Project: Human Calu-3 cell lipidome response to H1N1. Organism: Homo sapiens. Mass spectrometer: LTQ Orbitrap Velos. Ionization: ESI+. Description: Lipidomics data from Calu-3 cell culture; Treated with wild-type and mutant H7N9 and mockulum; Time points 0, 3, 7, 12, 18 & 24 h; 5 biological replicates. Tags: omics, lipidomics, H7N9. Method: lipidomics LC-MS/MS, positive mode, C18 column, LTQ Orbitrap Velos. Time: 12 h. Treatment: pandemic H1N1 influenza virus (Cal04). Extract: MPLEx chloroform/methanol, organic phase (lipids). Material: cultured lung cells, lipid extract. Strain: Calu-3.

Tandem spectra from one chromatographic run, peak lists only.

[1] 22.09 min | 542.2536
367.237 100
525.277 59
209.163 59
283.179 9
524.583 8
311.193 7
297.109 6
139.152 4
523.750 3

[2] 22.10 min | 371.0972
285.006 100
355.065 60
195.033 56
266.996 18
116.967 12
299.058 6
281.047 5
268.946 5
149.043 4
268.974 4
310.993 4

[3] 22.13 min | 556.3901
104.106 100
184.071 26
556.390 25
283.259 7
229.140 6

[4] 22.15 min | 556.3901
539.403 100
538.390 63
283.238 57
547.646 53
415.384 45
371.154 29
521.307 28
496.524 26
229.113 23
497.325 21
513.308 17
409.286 13
498.403 13
494.347 11
501.396 9
499.322 9
511.597 8
500.397 8
274.204 8
548.432 7
475.193 7
451.393 6

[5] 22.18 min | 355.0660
266.972 100
285.083 7
337.269 6
103.031 4
339.087 3

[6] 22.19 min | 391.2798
279.105 100
148.951 82
113.081 24
167.057 17
261.145 13
373.317 10
374.285 3

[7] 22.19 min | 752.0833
143.068 100
115.074 50
171.063 19
184.071 7
647.038 7
113.058 6
653.487 6
125.059 5

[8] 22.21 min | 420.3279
266.280 100
171.135 13

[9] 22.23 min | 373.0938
283.259 100
284.263 65
287.003 14
285.006 4

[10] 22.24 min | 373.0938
357.033 100
283.198 80
284.281 25
356.265 4

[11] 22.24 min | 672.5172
133.084 100
177.109 33
117.089 12
285.275 6
221.135 6
97.100 6
111.115 5
131.069 4
241.249 3

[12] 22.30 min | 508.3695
104.104 100
421.343 80
367.314 73
490.429 63
491.398 42
449.532 33
448.388 20
184.088 20
499.772 13
450.424 12
423.210 12
473.344 10
312.819 8
463.232 8
492.323 6
389.183 6
464.131 6
422.502 6
431.366 5
384.978 5
404.074 5
185.006 4

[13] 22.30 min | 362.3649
362.365 100
120.087 20
119.084 19
241.269 6
121.091 4
242.272 4
240.266 2
243.284 1
244.288 1

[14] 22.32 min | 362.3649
242.228 100
120.058 52
119.075 43
243.279 25
121.058 11
307.234 3

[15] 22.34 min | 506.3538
365.281 100
488.308 66
489.462 34
240.062 28
446.312 20
447.295 20
184.003 15
490.128 15
421.160 10
104.048 10
497.877 9
497.101 9
464.191 7
471.320 6
181.144 6
199.016 6
465.164 5
124.980 5
498.731 5
451.262 5
461.022 4
463.345 4

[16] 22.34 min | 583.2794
219.171 100
525.116 31
184.071 14
498.225 13
104.106 12
421.204 5
170.152 4
148.090 4
163.111 4
118.867 3

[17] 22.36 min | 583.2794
219.186 100
565.447 45
525.253 26
566.416 19
498.305 19
523.113 14
564.564 8
503.228 8
526.298 8
547.345 7
439.471 6
445.832 6
482.404 5
553.049 5
567.098 4
545.157 3
491.340 3
341.249 3
524.572 3
432.844 3

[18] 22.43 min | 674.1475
128.069 100
210.146 97
547.048 15
100.074 15
133.084 7
182.151 7
100.111 6
674.146 4

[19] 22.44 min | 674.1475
210.087 100
656.525 92
657.546 16
655.600 5

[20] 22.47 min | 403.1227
283.259 100
284.262 28
267.264 9

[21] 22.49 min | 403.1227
283.238 100
284.255 24
385.293 14
329.167 9
267.220 7
386.340 3

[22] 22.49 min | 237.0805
116.966 100
195.033 69
237.077 33
134.977 10
223.060 3

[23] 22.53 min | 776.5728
591.528 100
758.069 68
758.759 24
759.532 24
184.069 17
691.178 12
496.960 8
716.277 8
696.326 7
754.823 7
590.117 7
744.658 6
184.938 6
482.296 6
416.283 6
438.460 5
592.199 5
604.381 5
589.506 4
483.436 4
500.459 4
490.297 4

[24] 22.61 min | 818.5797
633.626 100
801.726 17
731.529 17
800.542 13
758.386 7
696.536 7
425.178 6
760.793 6
600.305 6
615.712 6
786.453 6
783.656 5
610.288 5
759.522 5
627.177 4
605.275 4
762.709 4
736.500 4
557.467 4
729.306 4
784.530 4
788.474 4

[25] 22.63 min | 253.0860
168.982 100
108.925 97
116.966 78
229.920 72
195.033 43
132.961 31
109.099 25
95.084 25
193.000 20
126.935 18
123.115 17
239.916 16
150.954 15
211.029 9
137.130 8
97.100 8
196.166 7
133.063 7
197.115 7
121.100 6
197.125 6
125.094 6

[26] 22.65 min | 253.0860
235.159 100
195.011 88
211.140 52
193.088 29
165.192 11
217.244 10
168.985 8
207.203 7
177.051 7
225.239 6
197.172 5
123.090 5
175.117 5
95.122 4
179.196 3
209.154 3

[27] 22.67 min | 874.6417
689.724 100
787.561 27
590.111 10
776.668 7
856.678 6
813.400 4
687.725 4
814.108 4
831.574 4
592.358 4
789.842 3
571.385 3

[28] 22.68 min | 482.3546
104.106 100
482.353 45
184.071 19
124.998 3

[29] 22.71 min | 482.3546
104.077 100
465.368 58
464.280 21
421.196 20
482.353 19
473.778 18
439.519 8
283.078 4
397.137 3
438.514 3
422.375 3

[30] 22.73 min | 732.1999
676.382 100
183.981 29
714.502 11
713.642 10
542.278 10
620.373 9
723.409 6
715.384 5
223.065 5
547.318 4
392.286 4
191.095 4

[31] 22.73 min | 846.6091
283.259 100
184.070 19
133.084 15
661.608 9
759.520 7
115.073 5
215.074 4
428.171 4
369.088 3
109.099 3
440.838 3
319.007 3

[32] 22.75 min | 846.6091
661.632 100
829.664 49
283.238 18
828.691 7
564.415 7
639.788 6
759.738 5
605.643 5
743.224 5
662.233 5
748.680 5
629.163 4
415.315 4
562.401 4
723.277 3
351.382 3
775.389 3

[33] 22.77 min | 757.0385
184.070 100
311.289 15
146.980 15
565.265 13
566.265 13
489.345 8
135.079 7
603.699 4
141.953 4
498.930 3
281.893 3

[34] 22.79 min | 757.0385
697.605 100
739.478 85
738.550 74
672.317 60
698.568 55
311.277 45
184.097 34
645.466 33
658.719 25
721.631 24
713.746 23
728.195 21
700.465 19
392.351 18
589.365 16
573.772 15
747.796 13
498.457 11
552.500 10
615.691 10
696.547 10
684.327 10

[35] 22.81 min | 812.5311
725.528 100
207.918 99
605.572 89
714.632 58
627.577 51
645.690 12
753.541 11
784.340 10
795.658 7
752.492 6
454.352 4
528.380 4
719.637 4
782.611 4
183.979 4
724.313 4
794.624 3
606.263 3
730.109 3
738.394 3
466.847 3
408.259 3

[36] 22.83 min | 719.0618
127.074 100
673.055 91
184.071 69
109.063 41
99.043 21
155.068 17
99.079 14
617.031 13
173.079 7

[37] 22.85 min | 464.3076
292.296 100
310.306 45
446.297 17
464.306 16
390.272 12
155.008 4

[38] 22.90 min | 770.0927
184.071 100
580.248 65
465.228 40
463.217 24
485.198 17
466.233 17
207.995 16
546.256 13
564.256 12
146.980 11
113.116 9
346.724 8
717.040 8
262.883 8
336.757 7
599.936 7
196.134 7

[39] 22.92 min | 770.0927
710.622 100
580.226 84
711.761 68
752.422 31
727.413 28
753.636 17
740.312 17
546.415 14
761.592 13
184.057 12
714.548 12
359.940 11
667.254 10
687.926 9
672.521 8
513.371 8
563.388 8
665.073 8
658.337 8
712.698 7
726.554 7
738.611 6

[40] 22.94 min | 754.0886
737.106 100
736.393 66
564.324 60
695.512 17
735.343 13
549.282 10
655.625 10
172.973 9
563.717 9
392.291 7
696.744 7
656.566 7
710.475 6
711.580 6
443.197 6
592.424 6
548.500 5
669.378 5
364.177 5
745.273 5
679.298 5
694.344 5

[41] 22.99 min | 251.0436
233.162 100
175.040 30
205.130 18
117.152 15
215.118 12
223.232 12
193.169 10
137.138 9
209.183 9
159.128 8
181.173 7
191.158 7
195.190 4
187.081 4
167.214 4
149.020 3
234.237 3
177.134 3
109.069 3
163.111 3

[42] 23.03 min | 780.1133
562.321 100
762.298 97
721.606 97
720.821 75
695.484 49
675.493 32
763.431 31
735.555 31
597.729 31
776.333 30
745.159 29
561.291 27
579.615 27
502.211 27
686.584 24
508.743 23
642.301 23
734.573 23
467.195 20
521.401 20
719.686 19
433.706 18

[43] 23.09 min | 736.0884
673.055 100
127.074 97
109.063 36
99.043 19
155.068 18
99.079 10
617.029 10
173.079 7
184.071 7

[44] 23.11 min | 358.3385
341.154 100
340.265 86
297.359 77
300.159 54
254.164 36
269.273 34
274.268 32
271.280 27
232.101 25
133.158 24
313.203 22
282.276 21
82.980 19
206.038 19
338.257 19
168.132 18
314.101 16
261.306 14
316.088 14
312.249 13
169.107 13
174.074 10

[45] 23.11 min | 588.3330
588.333 100
370.169 54
152.005 30
219.171 25
241.153 8

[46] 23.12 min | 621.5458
353.183 100
565.240 28
165.029 14
297.121 11
354.186 7
241.060 6
184.070 5
566.242 4

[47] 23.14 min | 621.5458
565.432 100
353.202 65
566.349 11
354.257 6
509.249 3

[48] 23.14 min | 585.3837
220.174 100
219.171 91
221.177 39
133.084 25
177.110 5
134.088 4
90.062 4

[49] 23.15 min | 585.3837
568.468 100
220.104 64
567.399 59
219.112 44
221.078 25
525.076 4
372.178 3

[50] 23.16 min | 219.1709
163.091 100
145.114 92
203.153 54
201.190 50
121.101 38
177.120 34
135.043 30
109.056 29
175.104 26
158.943 20
138.083 19
189.109 15
176.163 13
151.176 9
178.105 9
148.134 7
91.039 4

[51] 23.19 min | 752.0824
143.068 100
115.074 48
171.063 24
647.040 9
125.058 5

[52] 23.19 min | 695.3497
610.387 100
677.367 26
678.513 20
597.617 17
687.117 16
650.512 15
685.577 11
510.536 10
623.638 10
303.193 9
479.342 8
477.244 7
604.350 6
437.320 6
637.514 6
653.482 5
434.521 5
622.242 5
660.266 5
507.025 5
642.027 5
668.378 5

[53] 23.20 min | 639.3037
583.240 100
527.178 68
394.084 35
526.176 30
395.086 28
338.022 26
337.019 24
339.024 21
582.236 20
393.081 19
471.117 15
470.113 10
147.115 10
148.118 6
240.047 5
239.043 5
525.174 4
639.305 4

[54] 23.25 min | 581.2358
581.236 100
525.174 61
393.082 23
526.177 15
337.020 11
469.113 9
394.086 3
239.044 2
147.115 2

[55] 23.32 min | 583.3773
527.178 100
395.086 28
394.084 25
526.175 24
471.116 18
339.024 15
338.022 14
337.019 11
393.081 9
470.114 9
219.171 6
147.114 4
239.044 3
240.047 3
148.118 3

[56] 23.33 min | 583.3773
527.225 100
526.264 28
219.157 14
528.196 7

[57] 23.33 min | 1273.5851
637.393 100
581.351 50
525.259 15

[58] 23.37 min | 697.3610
581.235 100
637.295 79
526.156 14
659.278 12
469.083 5
527.163 5
531.887 5
470.091 4
531.627 4
124.903 4
498.062 4
566.878 4
621.742 4
536.161 4
248.228 4
248.064 4
657.190 3
591.384 3
120.152 3
95.902 3
119.851 3
128.912 3

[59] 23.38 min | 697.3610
689.295 100
609.558 95
355.278 72
639.759 69
509.553 54
612.093 52
642.285 47
640.461 42
441.450 37
680.461 33
653.637 29
551.327 28
481.384 17
387.208 14

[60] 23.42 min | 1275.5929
639.341 100
638.364 98
637.378 67
581.290 48
582.329 41
526.215 26
583.369 19
957.571 6
527.240 5
1233.726 5
471.485 4
470.259 4
413.076 3
